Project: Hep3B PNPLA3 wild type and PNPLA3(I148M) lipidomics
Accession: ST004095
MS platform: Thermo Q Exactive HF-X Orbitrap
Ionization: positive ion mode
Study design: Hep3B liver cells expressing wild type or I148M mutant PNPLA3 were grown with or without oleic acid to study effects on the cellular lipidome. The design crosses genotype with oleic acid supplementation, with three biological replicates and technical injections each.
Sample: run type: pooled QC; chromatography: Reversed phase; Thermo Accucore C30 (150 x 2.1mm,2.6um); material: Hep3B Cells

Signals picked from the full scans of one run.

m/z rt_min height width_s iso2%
759.5616 9.90 2.6e6 39 -
826.5947 9.90 7.1e5 31 -
536.5033 9.90 6.2e5 10 -
282.2788 9.90 5.8e5 17 -
764.5201 9.92 3.6e6 7 -
743.5402 9.92 1.2e6 44 -
551.4943 9.92 6.6e5 9 -
743.4816 9.93 7.2e5 8 -
1669.0528 9.93 6.2e5 4 -
721.5021 9.95 1.1e6 12 -
756.4747 9.95 7.9e5 15 -
756.6334 9.95 7.6e5 9 -
806.4948 9.96 1.4e6 8 -
738.5331 9.96 1.2e6 5 -
549.4871 9.98 7.1e6 15 -
928.5910 9.98 1.9e6 9 -
794.5604 9.98 1.4e6 14 -
651.5342 9.98 1.4e6 8 -
814.5349 9.98 9.6e5 11 -
722.5320 9.98 9.5e5 13 -
719.5702 9.99 2.3e6 9 -
720.4944 9.99 1.0e6 8 -
794.5067 9.99 7.5e5 21 -
573.4877 9.99 7.3e5 12 -
756.6145 10.01 8.8e5 4 -
800.5879 10.01 6.4e5 17 -
601.5181 10.05 3.0e6 7 -
764.5468 10.05 1.3e6 6 -
747.5175 10.05 9.7e5 18 -
861.5472 10.05 7.8e5 8 -
818.5686 10.07 7.0e6 13 17
750.5070 10.07 6.3e6 7 -
715.5737 10.07 4.1e6 13 13
878.5744 10.07 2.9e6 8 25
832.5107 10.07 1.3e6 8 -
938.5100 10.07 6.5e5 8 -
575.5030 10.08 5.8e6 19 -
722.5696 10.08 1.2e6 14 -
686.5566 10.08 6.8e5 10 -
786.5600 10.08 6.5e5 12 -
1590.0685 10.10 9.6e5 7 -
409.7536 10.10 8.8e5 12 -
871.5244 10.10 7.7e5 8 -
1473.0739 10.10 6.1e5 5 -
775.2115 10.11 1.5e6 6 -
787.9790 10.11 1.4e6 6 -
1510.0812 10.11 1.3e6 13 -
1560.0998 10.13 5.8e6 9 52
824.5909 10.13 2.9e6 13 -
774.2186 10.13 2.8e6 11 -
1582.0802 10.13 1.5e6 7 48
883.6030 10.13 1.2e6 14 -
1537.1034 10.13 1.1e6 16 -
1181.8162 10.13 9.2e5 5 -
1192.8082 10.13 7.8e5 5 -
818.5084 10.14 4.8e6 13 -
520.5083 10.14 2.0e6 6 -
870.5219 10.14 1.6e6 12 -
803.0366 10.14 1.4e6 8 -
1006.6687 10.14 1.4e6 9 -
1500.0914 10.14 8.7e5 9 -
864.5075 10.14 8.5e5 12 -
1041.7025 10.16 3.3e6 7 22
836.5447 10.16 3.2e6 12 19
791.5420 10.16 1.5e6 10 -
1511.0859 10.16 1.1e6 9 -
799.5283 10.16 1.0e6 6 -
815.5437 10.16 8.8e5 6 -
805.0511 10.16 7.9e5 9 -
1046.6578 10.17 2.8e6 8 -
882.5986 10.17 2.1e6 16 -
1586.1154 10.19 2.5e6 11 54
786.9716 10.19 1.7e6 7 -
1498.0842 10.19 1.1e6 8 -
845.5287 10.19 1.1e6 16 -
1536.0981 10.19 1.0e6 12 -
1541.0493 10.19 8.2e5 15 -
1529.0700 10.19 6.0e5 8 -
814.5602 10.20 1.5e6 6 -
810.5768 10.20 1.3e6 28 -
799.9147 10.20 7.9e5 20 -
813.3049 10.20 7.0e5 17 -
577.5119 10.20 6.5e5 26 -
201.6435 10.20 5.6e5 12 -
824.5434 10.22 1.1e6 16 -
851.6103 10.22 9.4e5 8 -
850.6043 10.22 7.8e5 18 -
780.7105 10.22 7.8e5 12 -
914.5729 10.22 6.0e5 4 -
524.5036 10.23 1.2e6 10 -
780.9487 10.23 7.0e5 4 -
201.6386 10.23 5.6e5 15 -
1518.0526 10.25 3.7e6 7 60
806.4805 10.25 1.9e6 14 -
806.4976 10.25 1.5e6 10 -
844.5262 10.25 1.4e6 12 -
806.6830 10.25 7.0e5 7 -
1476.0037 10.26 3.7e6 5 44
786.5308 10.26 3.4e6 4 -
1468.0397 10.26 8.7e5 5 -
864.6273 10.26 6.8e5 24 -
776.4588 10.26 5.6e5 7 -
760.4869 10.28 3.7e6 5 -
570.5467 10.28 3.2e6 5 -
840.5765 10.28 3.1e6 7 -
847.6016 10.28 2.1e6 6 -
385.2733 10.28 1.7e6 7 -
1456.0368 10.28 8.7e5 10 -
780.1465 10.28 5.5e5 9 -
842.5875 10.29 1.5e6 12 -
866.5888 10.29 1.4e6 10 -
341.3049 10.29 1.2e6 8 -
1494.0568 10.29 1.0e6 14 60
367.3206 10.29 8.4e5 7 -
1502.0214 10.31 3.4e6 7 55
1544.0687 10.31 3.1e6 12 62
676.4903 10.31 1.3e6 10 -
571.4608 10.31 7.0e5 59 -
664.5263 10.32 2.7e6 20 -
1515.0528 10.32 7.2e5 19 -
1570.0827 10.34 1.7e6 11 47
669.6203 10.34 1.2e6 17 -
723.5726 10.34 5.8e5 17 -
794.5057 10.34 5.6e5 6 -
878.5743 10.35 5.5e6 6 12
1547.0807 10.35 1.2e6 15 -
386.3412 10.35 7.6e5 6 -
802.4722 10.35 6.9e5 9 -
574.4465 10.35 5.7e5 7 -
601.5185 10.37 6.9e6 6 -
766.5600 10.37 6.5e6 12 -
1528.0376 10.37 6.2e6 6 42
786.5005 10.37 6.1e6 8 -
749.5320 10.37 4.8e6 11 11
861.5467 10.37 2.3e6 6 -
1513.0449 10.37 1.4e6 8 -
1521.0711 10.37 1.4e6 15 -
771.5152 10.37 1.1e6 10 -
1508.0693 10.37 8.0e5 9 -
696.4963 10.37 6.6e5 8 -
1550.0250 10.37 6.4e5 8 -
1482.0537 10.38 1.2e6 11 -
770.7383 10.38 1.1e6 6 -
772.5137 10.38 1.0e6 5 -
808.4846 10.38 7.0e5 4 -
731.6852 10.38 7.0e5 13 -
728.6747 10.38 7.0e5 12 -
719.5026 10.38 6.0e5 13 -
771.7523 10.38 5.7e5 4 -
1556.0943 10.40 6.8e5 15 -
822.5271 10.41 2.9e6 9 -
1539.0619 10.41 2.2e6 8 61
1050.6937 10.41 9.1e5 12 -
1649.0656 10.41 7.2e5 5 71
1509.0712 10.41 6.2e5 5 -
702.6508 10.43 7.6e6 15 -
492.4770 10.43 3.4e6 9 -
707.6053 10.43 3.0e6 15 -
647.6455 10.43 8.2e5 13 -
907.5313 10.43 7.4e5 4 -
338.3414 10.43 5.6e5 8 -
726.5062 10.44 4.9e6 8 -
729.6605 10.44 4.9e6 13 -
885.5484 10.44 3.4e6 6 -
510.4879 10.44 2.8e6 7 -
532.4698 10.44 1.7e6 8 -
727.6697 10.44 9.2e5 13 -
743.6766 10.44 6.8e5 11 -
698.5561 10.44 6.5e5 9 -
666.6019 10.44 6.3e5 13 -
738.5425 10.44 5.8e5 7 -
607.3901 10.44 5.6e5 10 -
862.6247 10.46 3.6e6 9 -
702.5065 10.46 3.3e6 9 -
715.5095 10.46 2.7e6 10 -
716.5677 10.46 8.9e5 6 -
589.5186 10.46 7.6e5 10 -
887.5625 10.47 2.8e6 9 18
384.3255 10.47 9.5e5 13 -
691.5742 10.49 1.2e6 11 -
884.6072 10.49 1.2e6 18 -
734.5328 10.49 9.8e5 8 -
772.5480 10.49 7.1e5 5 -
627.5340 10.50 7.3e6 7 12
755.5566 10.50 3.0e6 8 -
816.5496 10.50 1.5e6 10 -
734.5672 10.50 1.0e6 10 -
1557.1056 10.50 7.4e5 11 -
868.6053 10.50 6.9e5 7 -
750.5643 10.51 4.2e6 12 -
858.5985 10.51 1.6e6 9 -
813.4970 10.51 1.3e6 8 -
928.5912 10.51 1.1e6 12 -
702.5349 10.51 1.1e6 68 -
1531.0928 10.51 8.3e5 9 74
651.5345 10.51 7.1e5 12 -
797.5303 10.53 7.3e6 10 15
603.5340 10.53 1.9e6 13 -
690.5415 10.53 1.7e6 11 -
1567.1168 10.53 1.7e6 8 60
740.5586 10.53 8.8e5 9 -
820.5179 10.53 7.8e5 13 -
1555.0897 10.53 7.7e5 17 -
645.4968 10.53 5.7e5 12 -
1520.0910 10.55 8.0e5 6 -
1550.0979 10.55 6.7e5 8 -
1505.0761 10.55 6.4e5 8 -
246.1011 10.55 5.9e5 27 -
613.5188 10.56 5.2e6 5 -
265.2523 10.56 7.1e5 11 -
611.5025 10.56 6.0e5 4 -
808.5097 10.56 5.6e5 6 -
741.5265 10.57 6.7e6 20 -
890.5747 10.57 6.2e6 5 16
1478.1157 10.57 5.8e6 6 40
1500.0978 10.57 2.1e6 5 -
873.5500 10.57 1.8e6 5 -
916.5896 10.57 1.4e6 6 -
1484.1170 10.57 8.0e5 4 -
735.5701 10.57 5.9e5 12 -
704.6694 10.59 1.4e6 6 -
639.5325 10.59 8.4e5 7 -
1459.1170 10.60 1.8e6 8 -
703.9294 10.60 1.4e6 7 -
1455.0930 10.60 1.1e6 5 -
703.5174 10.62 6.1e6 11 -
707.5829 10.62 3.2e6 9 -
214.4598 10.62 2.5e6 19 -
748.5101 10.62 2.1e6 18 -
703.2358 10.62 2.0e6 5 -
1076.8418 10.62 1.3e6 6 -
1417.6306 10.62 9.6e5 4 -
710.0783 10.63 2.5e6 11 -
722.5459 10.63 2.4e6 7 -
1467.1010 10.63 1.5e6 10 -
1433.1049 10.63 1.3e6 8 -
391.7770 10.63 1.2e6 11 -
1428.1233 10.65 4.1e6 5 35
1460.1235 10.65 1.4e6 9 -
1065.8482 10.65 1.2e6 4 -
1483.1210 10.65 1.1e6 8 -
810.5287 10.66 6.8e6 10 -
742.5618 10.66 6.6e6 6 -
709.0618 10.66 5.7e6 11 -
698.1558 10.66 5.6e6 10 -
1445.1259 10.66 4.8e6 6 51
1077.3409 10.66 2.2e6 5 -
1074.3354 10.66 8.9e5 5 -
698.1476 10.68 6.2e6 11 -
569.5415 10.68 3.6e6 6 -
685.5667 10.68 3.4e6 11 -
563.5039 10.68 1.9e6 7 -
376.3952 10.69 3.2e6 4 -
703.6885 10.69 2.3e6 11 -
1548.1187 10.69 1.3e6 4 -
1509.1364 10.71 7.5e6 6 61
812.5430 10.71 6.9e6 7 14
776.5818 10.71 3.8e6 7 -
702.6521 10.71 3.6e6 12 -
661.5285 10.71 3.2e6 5 -
729.6620 10.71 2.8e6 4 -
836.5437 10.71 1.7e6 11 -
709.5828 10.71 1.2e6 17 -
667.6138 10.72 5.5e6 12 -
844.5259 10.72 4.1e6 6 -
908.6165 10.72 2.9e6 6 -
850.6040 10.72 2.1e6 4 -
818.5903 10.72 2.0e6 4 -
558.4852 10.72 1.6e6 5 -
1550.1199 10.72 1.6e6 5 -
201.6436 10.72 1.3e6 11 -
365.3048 10.72 9.5e5 6 -
665.6552 10.74 6.0e6 8 -
799.9152 10.74 4.0e6 6 -
813.3034 10.74 3.7e6 7 -
800.9068 10.74 2.3e6 6 -
814.3210 10.74 2.0e6 7 -
745.6556 10.74 1.9e6 5 -
1562.1143 10.74 1.7e6 6 -
1588.1287 10.74 1.6e6 8 -
1537.1027 10.74 1.6e6 6 -
1590.1338 10.74 1.1e6 3 -
1576.1252 10.74 1.0e6 4 -
806.6394 10.75 4.0e6 9 -
1638.1452 10.75 3.2e6 5 62
723.6008 10.75 1.6e6 11 -
201.6384 10.75 1.3e6 11 -
628.4981 10.75 9.5e5 13 -
201.8894 10.75 9.3e5 6 -
1409.1043 10.77 3.8e6 8 41
1516.1143 10.77 1.4e6 4 -
1462.0829 10.77 1.4e6 8 -
806.1377 10.77 9.8e5 4 -
760.6280 10.78 5.8e6 8 -
227.0701 10.78 7.6e5 4 -
737.6394 10.80 5.6e6 11 -
707.5987 10.80 3.8e6 10 -
798.5288 10.80 2.7e6 8 -
712.5449 10.80 1.4e6 6 -
839.6493 10.80 1.1e6 10 -
302.7886 10.80 1.0e6 11 -
729.4847 10.80 9.2e5 4 -
706.1999 10.81 1.8e6 8 -
836.5983 10.81 1.8e6 10 -
1444.1763 10.81 1.6e6 6 -
1416.0785 10.81 1.0e6 5 -
744.4957 10.83 4.7e6 11 -
706.8773 10.83 1.6e6 7 -
854.5660 10.85 7.1e6 12 23
701.0839 10.85 6.3e6 4 -
712.0555 10.85 6.3e6 10 -
706.5947 10.85 6.0e6 12 -
722.5527 10.85 3.7e6 7 -
858.5989 10.85 3.4e6 11 -
713.0722 10.85 2.8e6 8 -
702.0725 10.85 2.7e6 9 -
706.6511 10.85 2.1e6 6 -
706.8921 10.85 1.6e6 9 -
825.6079 10.85 1.5e6 8 -
214.4574 10.87 3.6e6 22 -
770.5074 10.87 2.9e6 20 -
665.5982 10.87 1.2e6 16 -
1596.0994 10.89 3.6e6 5 44
1570.0821 10.89 2.5e6 6 -
668.6173 10.89 1.7e6 4 -
540.4456 10.89 6.8e5 4 -
786.5019 10.90 5.5e6 7 -
770.7358 10.90 1.7e6 6 -
758.3827 10.90 1.7e6 4 -
1518.0475 10.90 1.1e6 5 -
820.5855 10.91 3.8e6 8 -
520.5087 10.91 3.1e6 5 -
610.1838 10.91 2.7e6 7 -
601.5187 10.91 2.4e6 4 -
866.5688 10.91 1.2e6 3 -
584.4726 10.93 8.2e5 7 -
732.1973 10.96 3.6e6 5 -
732.4099 10.96 3.2e6 6 -
732.6746 10.97 4.0e6 6 -
790.6227 10.97 2.7e6 5 -
736.5662 10.99 7.6e6 20 -
732.4539 10.99 4.8e6 22 -
664.4918 10.99 2.6e6 7 -
812.5182 11.00 3.5e6 7 -
904.5890 11.00 3.3e6 9 -
627.5341 11.00 2.4e6 11 -
1487.0844 11.00 1.5e6 7 -
614.4830 11.00 1.4e6 6 -
739.3967 11.02 3.8e6 14 -
727.7858 11.02 3.7e6 10 -
651.5351 11.03 7.6e6 6 -
1548.0995 11.03 6.1e6 8 -
1572.1002 11.05 7.5e6 7 42
652.5389 11.05 5.3e6 4 -
911.5657 11.05 4.1e6 6 -
678.5435 11.05 2.5e6 10 -
722.5106 11.05 1.8e6 4 -
733.6339 11.06 6.4e6 20 -
796.5848 11.06 3.7e6 13 -
1488.0966 11.06 2.6e6 22 -
1644.1130 11.06 2.2e6 3 -
732.4324 11.07 3.7e6 12 -
302.7909 11.07 1.8e6 28 -
884.6146 11.09 3.7e6 13 -
776.2055 11.09 2.4e6 14 -
789.0132 11.09 2.3e6 9 -
1537.1025 11.10 1.7e6 4 -
783.6402 11.12 2.8e6 8 -
577.5191 11.13 7.8e6 6 -
752.5219 11.13 5.7e6 7 -
717.5869 11.13 1.7e6 13 -
1501.0951 11.13 1.7e6 5 -
1512.1011 11.13 1.5e6 5 -
854.5746 11.16 6.0e6 7 -
549.4869 11.18 6.8e6 8 -
1590.1474 11.18 4.9e6 11 44
1422.0516 11.19 5.7e6 8 -
758.6726 11.19 2.3e6 9 -
757.5550 11.19 1.5e6 12 -
1593.1564 11.19 1.5e6 7 -
1448.0674 11.21 4.7e6 10 38
1493.1237 11.21 4.0e6 20 -
1621.1193 11.21 1.7e6 15 -
202.1425 11.21 1.1e6 6 -
830.5677 11.22 4.1e6 9 -
736.5108 11.22 2.7e6 7 -
1616.1596 11.22 2.1e6 8 -
732.6741 11.22 1.8e6 8 -
1570.0944 11.22 1.7e6 9 -
1595.1074 11.23 5.3e6 7 -
1475.0805 11.23 4.3e6 11 -
862.5587 11.23 2.3e6 6 -
792.5867 11.23 1.3e6 7 -
202.1471 11.23 1.2e6 6 -
651.5345 11.25 4.4e6 10 -
1553.0578 11.25 1.5e6 4 -
575.5026 11.26 6.8e6 10 -
1603.0760 11.26 5.1e6 8 -
842.5688 11.26 3.6e6 7 -
815.3447 11.26 1.9e6 6 -
